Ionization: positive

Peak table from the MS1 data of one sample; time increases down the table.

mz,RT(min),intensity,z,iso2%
458.265,6.04,4.4e3,-,-
431.188,6.05,5.1e3,-,-
472.343,6.05,4.0e3,1,-
546.354,6.05,1.4e4,1,-
292.655,6.05,4.2e3,2,-
125.083,6.05,4.0e3,-,-
194.153,6.07,1.1e4,-,-
126.989,6.07,4.3e3,-,-
184.002,6.08,9.8e3,-,-
330.336,6.09,1.2e4,1,-
272.933,6.09,6.5e3,-,-
239.966,6.09,6.9e3,-,-
386.325,6.10,1.4e4,1,-
488.275,6.10,5.2e3,1,-
370.352,6.10,4.1e3,-,-
252.623,6.11,7.0e3,2,-
461.197,6.11,5.2e3,-,-
504.240,6.11,4.5e3,1,-
231.618,6.12,6.7e3,2,-
446.262,6.12,5.0e3,-,-
419.181,6.12,4.1e3,-,-
235.169,6.12,2.1e4,1,-
273.646,6.13,2.6e4,-,-
280.150,6.13,1.1e4,-,-
592.288,6.13,4.8e3,1,-
81.520,6.13,2.2e4,-,-
528.307,6.13,1.1e4,1,-
376.333,6.13,4.1e3,-,-
530.321,6.14,2.2e4,1,-
340.321,6.14,1.1e4,1,-
492.240,6.15,3.4e4,1,-
449.197,6.15,2.9e4,1,-
454.513,6.15,1.4e4,-,-
538.246,6.15,7.5e3,1,-
490.222,6.15,6.2e3,1,-
255.628,6.15,4.4e3,-,-
279.233,6.15,3.2e4,-,-
570.354,6.15,2.4e4,1,-
592.335,6.15,7.0e3,-,-
304.654,6.15,5.6e3,2,-
452.275,6.15,4.9e3,-,-
457.202,6.17,2.3e4,1,-
268.660,6.17,2.3e4,2,-
484.279,6.17,1.7e4,1,-
494.289,6.17,1.4e4,2,-
280.170,6.17,1.2e4,2,-
462.518,6.17,9.4e3,-,-
500.251,6.17,8.7e3,-,-
439.192,6.17,4.7e3,-,-
251.126,6.17,4.0e3,-,-
496.859,6.17,3.3e4,1,-
240.099,6.17,2.7e4,-,-
459.248,6.17,2.4e4,1,-
597.282,6.17,2.4e4,1,5
336.222,6.17,2.0e4,1,-
295.194,6.17,9.2e3,1,-
259.658,6.17,8.6e3,-,-
497.972,6.17,8.5e3,-,-
507.325,6.17,7.8e3,2,-
586.308,6.17,7.3e3,1,-
498.796,6.17,6.4e3,-,-
318.622,6.17,6.1e3,-,-
518.732,6.17,5.7e3,-,-
356.528,6.17,5.3e3,3,-
374.189,6.17,4.6e3,2,-
618.246,6.17,4.5e3,-,-
276.654,6.18,2.1e4,2,-
301.633,6.18,1.4e4,2,-
564.314,6.18,1.0e4,1,27
259.654,6.18,7.0e3,-,-
269.647,6.18,6.0e3,-,-
318.119,6.18,5.8e3,-,-
665.261,6.18,4.9e3,-,-
557.799,6.18,4.8e3,2,-
504.344,6.19,1.1e4,1,-
125.083,6.21,4.4e3,-,-
167.548,6.21,4.3e3,-,-
229.139,6.21,4.0e3,-,-
255.945,6.22,9.4e3,-,-
332.330,6.22,8.5e3,1,-
399.769,6.22,7.1e3,2,-
124.086,6.23,3.1e4,-,-
184.002,6.23,9.5e3,-,-
229.142,6.23,4.0e3,-,-
115.962,6.23,6.2e3,-,-
337.270,6.23,5.0e3,1,-
478.318,6.24,2.8e4,1,-
303.231,6.24,1.0e4,1,-
98.961,6.24,8.6e3,-,-
337.274,6.24,5.1e3,1,-
99.512,6.24,4.8e3,-,-
82.015,6.24,4.4e3,-,-
301.076,6.24,4.0e3,-,-
504.308,6.24,2.4e4,1,-
90.507,6.25,1.3e4,-,-
91.504,6.25,5.5e3,-,-
225.911,6.25,4.3e3,-,-
184.984,6.25,4.2e3,-,-
796.540,6.25,1.7e4,1,-
292.654,6.26,1.4e4,-,-
642.362,6.26,4.8e3,1,-
293.159,6.26,4.0e3,-,-
250.624,6.26,5.8e3,-,-
782.565,6.27,3.3e4,1,-
336.311,6.27,1.8e4,-,-
725.557,6.27,1.4e4,1,-
390.336,6.27,1.2e4,1,-
808.581,6.27,1.0e4,-,-
780.549,6.27,7.8e3,1,-
542.319,6.27,7.5e3,-,-
274.602,6.27,6.4e3,-,-
530.322,6.27,5.9e3,-,-
810.599,6.27,4.9e3,-,-
577.217,6.27,4.8e3,-,-
561.145,6.27,4.3e3,-,-
538.246,6.27,3.2e4,1,-
291.253,6.27,3.1e4,1,-
335.278,6.27,2.1e4,-,-
555.236,6.27,1.4e4,1,-
757.469,6.27,1.3e4,-,-
288.600,6.27,1.2e4,-,-
265.596,6.27,1.2e4,2,-
151.096,6.27,8.4e3,-,-
560.224,6.27,8.3e3,-,-
365.136,6.27,6.6e3,1,-
329.210,6.27,6.6e3,-,-
501.228,6.27,6.2e3,-,-
622.199,6.27,5.2e3,-,-
286.113,6.27,3.9e3,-,-
490.226,6.28,3.5e4,1,-
357.260,6.28,2.7e4,1,-
718.883,6.28,2.4e4,2,-
492.743,6.28,2.4e4,-,-
472.214,6.28,2.1e4,-,-
476.497,6.28,1.9e4,-,-
510.215,6.28,1.4e4,1,40
603.298,6.28,1.2e4,-,-
484.753,6.28,1.0e4,2,-
467.207,6.28,8.2e3,-,-
353.163,6.28,6.7e3,-,-
710.895,6.28,6.1e3,2,-
473.491,6.28,4.8e3,-,-
691.463,6.28,4.4e3,-,-
499.723,6.28,4.1e3,-,-
492.470,6.28,3.9e3,-,-
436.495,6.28,3.3e4,-,-
465.277,6.28,2.7e4,2,-
929.549,6.28,2.1e4,1,25
455.954,6.28,1.7e4,-,-
247.633,6.28,1.6e4,-,-
393.240,6.28,1.5e4,1,-
431.188,6.28,1.2e4,1,-
884.468,6.28,1.0e4,1,24
902.483,6.28,9.6e3,1,-
450.358,6.28,8.8e3,1,-
967.506,6.28,8.5e3,1,-
238.633,6.28,8.4e3,-,-
248.620,6.28,6.5e3,-,-
951.534,6.28,5.8e3,-,-
946.021,6.28,5.3e3,-,-
271.980,6.28,4.9e3,-,-
267.136,6.28,4.6e3,-,-
415.220,6.28,4.4e3,-,-
375.200,6.28,4.3e3,-,-
513.261,6.29,3.0e4,2,-
739.905,6.29,2.4e4,2,-
259.147,6.29,2.2e4,-,-
988.075,6.29,1.3e4,1,-
505.275,6.29,1.1e4,2,-
731.916,6.29,8.2e3,2,-
342.510,6.29,7.8e3,3,-
979.580,6.29,7.3e3,2,-
464.779,6.29,5.4e3,-,-
971.596,6.30,2.5e4,1,23
472.770,6.30,1.9e4,-,-
494.518,6.30,1.8e4,-,-
993.121,6.30,1.6e4,1,-
463.763,6.30,1.4e4,2,-
760.930,6.30,7.7e3,2,-
647.437,6.30,7.2e3,1,-
752.943,6.31,1.7e4,2,-
482.738,6.31,1.3e4,2,-
990.122,6.31,9.9e3,-,-
981.640,6.31,9.6e3,2,-
660.493,6.31,9.3e3,1,-
792.430,6.31,8.6e3,2,-
685.390,6.31,7.4e3,-,-
729.417,6.31,4.1e3,-,-
744.957,6.31,4.0e3,2,-
992.242,6.31,2.1e4,-,-
992.107,6.31,1.4e4,-,-
260.159,6.31,1.2e4,-,-
992.402,6.31,1.1e4,-,-
500.983,6.31,1.1e4,-,-
926.518,6.31,9.0e3,1,-
837.841,6.31,6.6e3,3,-
275.634,6.31,6.6e3,-,-
336.221,6.31,6.3e3,-,-
148.533,6.31,5.9e3,-,-
136.932,6.31,5.2e3,-,-
290.176,6.31,5.1e3,-,-
200.975,6.31,4.8e3,-,-
500.856,6.32,3.2e4,-,-
499.526,6.32,2.8e4,-,-
599.690,6.32,1.8e4,-,-
177.957,6.32,1.7e4,-,-
517.313,6.32,1.7e4,2,-
763.263,6.32,1.6e4,2,-
771.964,6.32,1.3e4,2,-
485.777,6.32,1.2e4,-,-
297.147,6.32,1.2e4,-,-
277.669,6.32,9.4e3,-,-
342.336,6.32,9.3e3,1,-
641.365,6.32,8.7e3,1,-
268.318,6.32,8.2e3,-,-
516.049,6.32,7.3e3,-,-
159.947,6.32,7.1e3,-,-
773.967,6.32,7.0e3,-,-
291.617,6.32,6.9e3,-,-
730.404,6.32,6.9e3,2,-
478.553,6.32,6.9e3,-,-
796.971,6.32,6.5e3,-,-
270.144,6.32,6.1e3,-,-
140.543,6.32,5.8e3,-,-
296.056,6.32,5.5e3,-,-
136.929,6.32,5.0e3,-,-
516.645,6.32,4.8e3,3,-
314.030,6.32,4.5e3,-,-
297.645,6.32,3.9e3,-,-
508.328,6.32,3.3e4,2,-
444.368,6.32,2.3e4,1,-
269.647,6.32,2.2e4,-,-
525.300,6.32,1.8e4,2,-
258.643,6.32,1.8e4,-,-
522.797,6.32,1.2e4,1,-
521.638,6.32,1.0e4,3,-
351.534,6.32,8.6e3,3,-
603.411,6.32,7.4e3,-,-
997.670,6.32,7.3e3,-,-
805.973,6.32,7.2e3,2,-
543.272,6.32,5.4e3,2,-
774.452,6.32,5.2e3,-,-
298.143,6.32,5.2e3,-,-
681.414,6.32,5.0e3,3,-
268.824,6.32,4.9e3,-,-
200.972,6.32,4.4e3,-,-
308.295,6.32,4.2e3,-,-
289.177,6.33,2.0e4,2,-
564.315,6.33,1.9e4,1,-
518.732,6.33,1.3e4,-,-
374.189,6.33,1.2e4,2,-
557.796,6.33,1.2e4,2,-
351.203,6.33,1.2e4,3,-
534.790,6.33,9.8e3,1,-
805.462,6.33,8.9e3,2,-
557.290,6.33,6.2e3,-,-
260.658,6.33,6.2e3,-,-
499.812,6.33,5.7e3,-,-
566.296,6.33,5.3e3,-,-
564.774,6.33,4.5e3,-,-
995.144,6.33,4.5e3,-,-
765.975,6.33,2.5e4,2,-
480.530,6.33,1.3e4,-,-
797.476,6.33,1.2e4,2,-
565.784,6.33,9.1e3,1,-
553.794,6.33,5.6e3,2,-
251.642,6.33,4.7e3,-,-
597.282,6.34,3.1e4,-,-
775.985,6.34,2.0e4,2,-
301.634,6.34,1.5e4,2,-
598.278,6.34,9.4e3,1,-
602.274,6.34,6.1e3,-,-
768.002,6.34,5.4e3,2,-
559.384,6.34,1.2e4,-,-
318.614,6.34,7.4e3,-,-
778.987,6.34,6.5e3,2,-
788.990,6.34,5.2e3,2,-
604.439,6.34,5.1e3,-,-
586.307,6.34,5.1e3,-,-
810.481,6.34,4.7e3,1,-
240.099,6.35,1.2e4,-,-
318.118,6.35,7.4e3,-,-
570.348,6.35,5.4e3,1,-
520.833,6.35,5.3e3,-,-
539.310,6.35,5.1e3,2,-
576.655,6.35,3.9e3,-,-
606.308,6.35,1.9e4,1,-
603.297,6.35,1.7e4,1,10
272.666,6.35,1.4e4,2,-
555.292,6.35,1.0e4,1,-
504.345,6.35,7.8e3,-,-
522.771,6.35,7.7e3,-,-
435.308,6.35,5.4e3,2,-
485.262,6.35,4.8e3,-,-
618.251,6.35,4.1e3,-,-
541.322,6.35,3.9e3,-,-
322.631,6.36,9.7e3,2,-
532.621,6.36,8.2e3,-,-
306.128,6.36,7.4e3,2,-
629.317,6.36,5.5e3,-,-
623.298,6.36,5.4e3,-,-
299.164,6.36,5.3e3,-,-
165.991,6.36,4.6e3,-,-
400.704,6.36,2.5e4,-,-
560.415,6.36,9.0e3,1,-
365.134,6.36,7.9e3,1,-
400.812,6.36,7.7e3,-,-
611.251,6.36,7.2e3,-,-
595.282,6.36,6.7e3,-,-
299.170,6.36,5.8e3,-,-
341.266,6.36,4.6e3,-,-
471.331,6.37,2.9e4,-,-
422.325,6.37,2.0e4,1,-
488.583,6.37,8.0e3,-,-
509.286,6.37,6.9e3,-,-
517.396,6.37,4.3e3,-,-
255.144,6.37,4.0e3,-,-
516.385,6.37,1.6e4,-,-
123.040,6.37,8.6e3,-,-
61.007,6.37,6.6e3,-,-
437.203,6.37,5.8e3,-,-
472.361,6.38,2.7e4,-,-
271.154,6.38,1.1e4,-,-
399.769,6.38,7.0e3,-,-
405.462,6.38,6.6e3,-,-
465.260,6.38,6.1e3,1,-
363.247,6.38,4.4e3,-,-
227.127,6.38,3.9e3,-,-
383.278,6.38,2.9e4,-,-
428.335,6.38,2.5e4,1,-
97.991,6.38,2.3e4,-,-
214.917,6.38,2.1e4,-,-
143.995,6.38,1.0e4,-,-
356.278,6.38,6.3e3,-,-
315.179,6.38,5.7e3,-,-
84.960,6.39,1.8e4,-,-
142.976,6.39,1.7e4,-,-
384.307,6.39,1.1e4,1,-
110.008,6.39,1.0e4,-,-
371.265,6.39,6.3e3,2,-
73.531,6.39,4.1e3,-,-
125.085,6.39,4.0e3,-,-
124.086,6.39,2.7e4,-,-
317.208,6.39,1.5e4,-,-
337.272,6.39,1.3e4,1,-
473.265,6.39,1.2e4,1,-
547.236,6.39,7.6e3,-,-
531.266,6.39,6.8e3,-,-
255.945,6.39,6.5e3,-,-
156.041,6.39,5.8e3,-,-
158.961,6.39,4.0e3,-,-
90.506,6.40,1.3e4,-,-
167.011,6.40,8.5e3,-,-
184.002,6.40,6.5e3,-,-
128.019,6.40,5.0e3,-,-
460.274,6.40,4.9e3,-,-
225.911,6.40,4.1e3,-,-
82.014,6.40,3.9e3,-,-
158.027,6.40,2.1e4,-,-
507.298,6.40,1.1e4,2,-
303.231,6.40,7.7e3,-,-
112.977,6.40,6.7e3,-,-
91.504,6.40,5.4e3,-,-
99.512,6.40,4.4e3,-,-
81.520,6.41,1.9e4,-,-
140.999,6.41,9.4e3,-,-
125.081,6.41,3.9e3,-,-
810.595,6.42,4.0e3,1,-
782.566,6.42,2.8e4,1,-
725.555,6.42,1.3e4,1,-
808.583,6.42,9.9e3,1,-
780.551,6.42,5.8e3,1,-
468.307,6.42,4.4e3,-,-
587.160,6.42,4.3e3,-,-
867.543,6.42,4.2e3,1,-
310.102,6.42,3.9e3,-,-
629.314,6.43,1.3e4,-,-
470.384,6.43,1.3e4,-,-
301.605,6.43,1.3e4,2,-
586.242,6.43,6.9e3,-,-
564.259,6.43,5.8e3,-,-
287.608,6.43,5.0e3,-,-
293.618,6.43,4.0e3,2,-
565.267,6.43,3.9e3,-,-
278.604,6.43,1.5e4,-,-
301.609,6.43,1.3e4,2,-
548.286,6.43,4.8e3,-,-
518.759,6.44,3.0e4,1,-
536.228,6.44,2.1e4,1,43
510.269,6.44,2.0e4,2,-
475.435,6.44,1.3e4,-,-
581.254,6.44,8.8e3,-,-
527.242,6.44,7.5e3,2,-
511.265,6.44,6.4e3,2,-
366.173,6.44,6.4e3,2,-
525.737,6.44,5.1e3,-,-
768.890,6.44,4.3e3,2,-
516.240,6.44,4.0e3,-,-
487.728,6.44,3.9e3,-,-
757.908,6.44,3.5e4,2,-
